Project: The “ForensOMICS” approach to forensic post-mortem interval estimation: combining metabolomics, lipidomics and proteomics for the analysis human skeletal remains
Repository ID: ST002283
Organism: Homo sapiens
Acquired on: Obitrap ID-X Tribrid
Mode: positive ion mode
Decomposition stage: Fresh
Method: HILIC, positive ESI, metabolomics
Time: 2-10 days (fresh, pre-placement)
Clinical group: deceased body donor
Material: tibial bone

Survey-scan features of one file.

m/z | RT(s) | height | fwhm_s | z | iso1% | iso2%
351.2143 | 130 | 3.3e5 | 7 | - | - | -
391.2093 | 130 | 2.9e5 | 5 | - | - | -
786.0417 | 130 | 2.9e5 | 3 | - | - | -
195.1374 | 130 | 2.4e5 | 3 | - | - | -
335.2208 | 130 | 2.3e5 | 3 | - | - | -
277.2156 | 130 | 2.0e5 | 3 | - | - | -
530.0389 | 130 | 1.9e5 | 5 | - | - | -
155.1062 | 130 | 1.9e5 | 5 | - | - | -
824.5436 | 130 | 1.8e5 | 5 | - | - | -
622.9447 | 130 | 1.8e5 | 3 | - | - | -
293.2103 | 130 | 1.7e5 | 3 | - | - | -
333.2052 | 130 | 1.7e5 | 5 | - | - | -
860.6648 | 130 | 1.7e5 | 5 | - | - | -
577.3663 | 130 | 1.6e5 | 5 | - | - | -
313.2363 | 130 | 1.5e5 | 2 | - | - | -
786.5440 | 130 | 1.3e5 | 2 | - | - | -
602.4405 | 130 | 1.2e5 | 5 | - | - | -
638.9725 | 130 | 1.0e5 | 5 | - | - | -
311.2210 | 130 | 9.1e4 | 6 | - | - | -
586.4134 | 130 | 7.8e4 | 3 | - | - | -
683.4687 | 131 | 2.0e5 | 3 | 1 | 42 | -
529.7046 | 131 | 1.2e5 | 3 | - | - | -
367.2097 | 131 | 9.2e4 | 5 | - | - | -
274.1641 | 132 | 2.0e5 | 2 | - | - | -
268.1747 | 132 | 1.1e5 | 3 | - | - | -
198.1483 | 132 | 9.0e4 | 3 | - | - | -
227.1384 | 132 | 5.1e4 | 3 | - | - | -
584.4116 | 132 | 2.8e5 | 8 | - | - | -
808.5566 | 132 | 7.5e4 | 4 | - | - | -
417.2244 | 132 | 7.1e4 | 3 | - | - | -
363.2022 | 132 | 6.6e4 | 3 | - | - | -
922.1365 | 132 | 4.9e4 | 3 | - | - | -
544.3799 | 133 | 2.3e5 | 5 | 3 | 54 | -
360.3619 | 133 | 1.4e5 | 2 | - | - | -
616.4285 | 133 | 9.9e4 | 7 | - | - | -
197.0915 | 133 | 7.8e4 | 3 | - | - | -
340.3568 | 133 | 7.0e4 | 3 | - | - | -
425.3103 | 133 | 6.4e4 | 13 | - | - | -
352.2173 | 133 | 5.9e4 | 3 | - | - | -
209.1377 | 133 | 2.2e5 | 5 | - | - | -
229.1175 | 133 | 1.8e5 | 4 | - | - | -
283.1507 | 133 | 8.7e4 | 3 | - | - | -
253.1638 | 133 | 7.5e4 | 3 | - | - | -
270.3147 | 133 | 7.1e4 | 6 | - | - | -
165.1116 | 133 | 6.4e4 | 3 | - | - | -
267.1573 | 133 | 5.7e4 | 6 | - | - | -
584.7461 | 134 | 8.4e4 | 3 | - | - | -
630.4399 | 134 | 8.1e4 | 7 | 2 | 66 | -
687.9324 | 134 | 8.0e4 | 3 | - | - | -
133.0858 | 134 | 5.6e4 | 8 | - | - | -
688.4824 | 135 | 1.6e5 | 4 | 2 | 62 | -
186.1119 | 135 | 5.4e4 | 4 | - | - | -
557.9134 | 135 | 3.3e5 | 3 | 2 | 41 | -
223.1533 | 135 | 2.5e5 | 4 | - | - | -
816.6381 | 135 | 2.3e5 | 3 | - | - | -
867.6001 | 135 | 2.3e5 | 7 | - | - | -
559.0545 | 135 | 2.0e5 | 6 | - | - | -
687.4299 | 135 | 2.0e5 | 3 | - | - | -
601.7524 | 135 | 2.0e5 | 7 | - | - | -
309.1412 | 135 | 1.9e5 | 4 | - | - | -
284.3303 | 135 | 1.8e5 | 3 | - | - | -
242.2835 | 135 | 1.8e5 | 4 | - | - | -
949.7195 | 135 | 1.7e5 | 4 | - | - | -
270.1440 | 135 | 1.7e5 | 4 | - | - | -
905.6932 | 135 | 1.6e5 | 2 | - | - | -
876.6586 | 135 | 1.6e5 | 3 | - | - | -
550.4184 | 135 | 1.6e5 | 5 | - | - | -
638.1156 | 135 | 1.5e5 | 4 | - | - | -
287.1593 | 135 | 1.5e5 | 3 | - | - | -
580.4278 | 135 | 1.5e5 | 3 | - | - | -
772.6126 | 135 | 1.5e5 | 3 | - | - | -
567.3600 | 135 | 1.4e5 | 2 | - | - | -
830.0681 | 135 | 1.3e5 | 6 | - | - | -
920.6857 | 135 | 1.3e5 | 5 | - | - | -
491.8739 | 135 | 1.3e5 | 3 | - | - | -
342.3723 | 135 | 1.2e5 | 3 | - | - | -
710.9961 | 135 | 1.2e5 | 6 | - | - | -
599.3774 | 135 | 1.2e5 | 4 | - | - | -
700.5542 | 135 | 1.2e5 | 3 | - | - | -
346.2767 | 135 | 1.1e5 | 5 | - | - | -
241.1539 | 135 | 1.1e5 | 3 | - | - | -
559.3895 | 135 | 1.0e5 | 6 | - | - | -
533.3397 | 135 | 1.0e5 | 4 | - | - | -
257.0987 | 135 | 9.6e4 | 3 | - | - | -
789.6107 | 135 | 8.4e4 | 4 | - | - | -
722.5076 | 135 | 8.1e4 | 9 | - | - | -
187.1258 | 135 | 7.7e4 | 6 | - | - | -
690.9950 | 135 | 7.4e4 | 11 | - | - | -
512.4146 | 135 | 7.3e4 | 6 | - | - | -
102.6816 | 135 | 7.0e4 | 4 | - | - | -
102.6834 | 135 | 6.4e4 | 5 | - | - | -
289.2364 | 135 | 6.4e4 | 4 | - | - | -
102.6261 | 135 | 6.1e4 | 7 | - | - | -
102.6276 | 135 | 5.8e4 | 4 | - | - | -
103.9551 | 135 | 5.3e4 | 7 | - | - | -
134.0627 | 136 | 3.2e5 | 2 | - | - | -
114.0908 | 136 | 2.1e5 | 3 | - | - | -
592.0749 | 136 | 1.8e5 | 3 | - | - | -
329.0041 | 136 | 1.8e5 | 7 | - | - | -
616.0915 | 136 | 1.6e5 | 6 | 1 | 54 | -
333.2987 | 136 | 1.2e5 | 3 | - | - | -
149.0228 | 136 | 1.2e5 | 6 | - | - | -
573.7304 | 136 | 1.0e5 | 6 | - | - | -
452.3210 | 136 | 1.0e5 | 11 | - | - | -
614.0982 | 136 | 7.9e4 | 4 | - | - | -
184.9850 | 136 | 6.8e4 | 23 | - | - | -
256.2989 | 137 | 2.5e5 | 3 | - | - | -
630.7685 | 137 | 1.2e5 | 5 | 3 | 94 | -
645.7780 | 137 | 7.3e4 | 5 | 3 | 100 | -
588.4062 | 137 | 7.0e4 | 7 | - | - | -
483.8772 | 137 | 6.9e4 | 6 | - | - | -
117.1018 | 137 | 6.3e4 | 3 | - | - | -
217.1062 | 137 | 5.5e4 | 7 | - | - | -
240.1587 | 138 | 8.6e4 | 3 | - | - | -
606.7500 | 138 | 5.9e4 | 3 | - | - | -
537.5341 | 138 | 4.8e4 | 23 | - | - | -
933.1381 | 138 | 3.1e5 | 3 | - | - | -
732.5091 | 138 | 2.0e5 | 3 | 2 | 61 | -
144.0650 | 138 | 1.6e5 | 5 | - | - | -
574.0647 | 138 | 1.4e5 | 5 | - | - | -
991.6815 | 138 | 1.3e5 | 2 | - | - | -
933.6406 | 138 | 1.3e5 | 2 | - | - | -
911.6274 | 138 | 1.3e5 | 5 | - | - | -
524.7075 | 138 | 1.2e5 | 2 | - | - | -
588.7402 | 138 | 1.2e5 | 4 | 3 | 54 | -
755.0230 | 138 | 1.2e5 | 3 | - | - | -
201.1091 | 138 | 1.1e5 | 5 | - | - | -
696.9819 | 138 | 1.0e5 | 2 | - | - | -
718.4932 | 138 | 9.4e4 | 2 | - | - | -
852.0804 | 138 | 8.7e4 | 2 | - | - | -
267.1794 | 138 | 7.7e4 | 5 | - | - | -
318.2783 | 138 | 7.7e4 | 3 | - | - | -
674.4668 | 138 | 7.3e4 | 3 | - | - | -
395.3045 | 138 | 5.7e4 | 12 | - | - | -
479.3087 | 138 | 5.2e4 | 14 | - | - | -
621.4262 | 138 | 4.8e4 | 3 | - | - | -
667.1325 | 139 | 2.8e5 | 6 | - | - | -
228.2680 | 139 | 1.5e5 | 3 | - | - | -
776.5353 | 139 | 1.1e5 | 5 | - | - | -
215.1021 | 139 | 8.6e4 | 6 | - | - | -
207.0735 | 139 | 5.1e4 | 4 | - | - | -
229.1040 | 139 | 4.9e4 | 3 | - | - | -
258.2785 | 139 | 1.7e5 | 4 | - | - | -
777.0368 | 141 | 1.1e5 | 6 | - | - | -
798.5480 | 141 | 1.1e5 | 4 | 2 | 91 | -
553.0523 | 141 | 9.9e4 | 3 | - | - | -
741.0087 | 141 | 7.9e4 | 3 | - | - | -
603.0817 | 141 | 6.4e4 | 7 | 3 | 100 | -
523.6690 | 141 | 5.1e4 | 13 | - | - | -
290.2472 | 142 | 1.8e5 | 3 | - | - | -
821.5684 | 142 | 1.8e5 | 11 | - | - | -
400.3783 | 142 | 1.3e5 | 3 | - | - | -
858.6002 | 142 | 9.4e4 | 19 | - | - | -
199.1073 | 142 | 7.2e4 | 7 | - | - | -
618.0915 | 142 | 6.2e4 | 3 | - | - | -
762.5192 | 142 | 6.0e4 | 4 | 2 | 75 | -
366.2250 | 142 | 1.9e5 | 5 | - | - | -
285.1303 | 142 | 5.8e4 | 4 | - | - | -
524.4511 | 142 | 4.9e4 | 19 | - | - | -
534.3861 | 143 | 1.1e5 | 5 | - | - | -
599.8803 | 143 | 6.2e4 | 15 | - | - | -
229.1904 | 143 | 6.0e4 | 5 | - | - | -
617.7568 | 143 | 6.3e4 | 8 | - | - | -
567.7271 | 143 | 5.5e4 | 4 | 3 | 82 | -
295.1257 | 144 | 1.5e5 | 4 | - | - | -
255.1333 | 144 | 7.0e4 | 3 | - | - | -
514.3893 | 144 | 4.9e4 | 19 | - | - | -
367.2283 | 144 | 4.8e4 | 5 | - | - | -
273.1438 | 144 | 2.7e5 | 3 | - | - | -
214.2524 | 144 | 2.5e5 | 4 | 1 | 20 | -
725.8341 | 144 | 1.1e5 | 5 | - | - | -
567.0260 | 144 | 9.2e4 | 16 | - | - | -
632.7672 | 144 | 8.5e4 | 6 | - | - | -
227.1384 | 144 | 7.8e4 | 7 | - | - | -
282.0740 | 144 | 7.7e4 | 3 | - | - | -
611.7536 | 144 | 5.4e4 | 3 | 3 | 120 | -
582.4026 | 144 | 5.2e4 | 4 | - | - | -
921.6892 | 144 | 5.1e4 | 19 | - | - | -
597.0784 | 145 | 4.9e4 | 3 | 3 | 114 | -
372.3471 | 146 | 8.2e4 | 4 | - | - | -
558.8874 | 146 | 1.1e5 | 4 | 2 | 90 | -
388.2540 | 147 | 2.9e5 | 13 | - | - | -
520.3317 | 147 | 2.4e5 | 13 | 1 | 23 | -
768.5231 | 147 | 2.0e5 | 5 | - | - | -
572.4309 | 147 | 1.9e5 | 8 | - | - | -
564.3577 | 147 | 1.6e5 | 13 | - | - | -
769.1915 | 147 | 1.4e5 | 5 | - | - | -
721.5053 | 147 | 1.3e5 | 10 | - | - | -
643.4046 | 147 | 1.3e5 | 14 | - | - | -
581.1511 | 147 | 1.1e5 | 7 | - | - | -
876.6593 | 147 | 1.1e5 | 27 | - | - | -
682.9975 | 147 | 1.1e5 | 11 | - | - | -
229.1541 | 147 | 1.1e5 | 6 | - | - | -
402.2959 | 147 | 1.0e5 | 5 | - | - | -
793.0633 | 147 | 8.4e4 | 6 | - | - | -
708.5105 | 147 | 7.3e4 | 8 | - | - | -
773.6161 | 147 | 7.2e4 | 3 | - | - | -
256.1901 | 147 | 6.9e4 | 3 | - | - | -
621.8933 | 147 | 6.9e4 | 14 | - | - | -
735.0209 | 147 | 6.0e4 | 13 | - | - | -
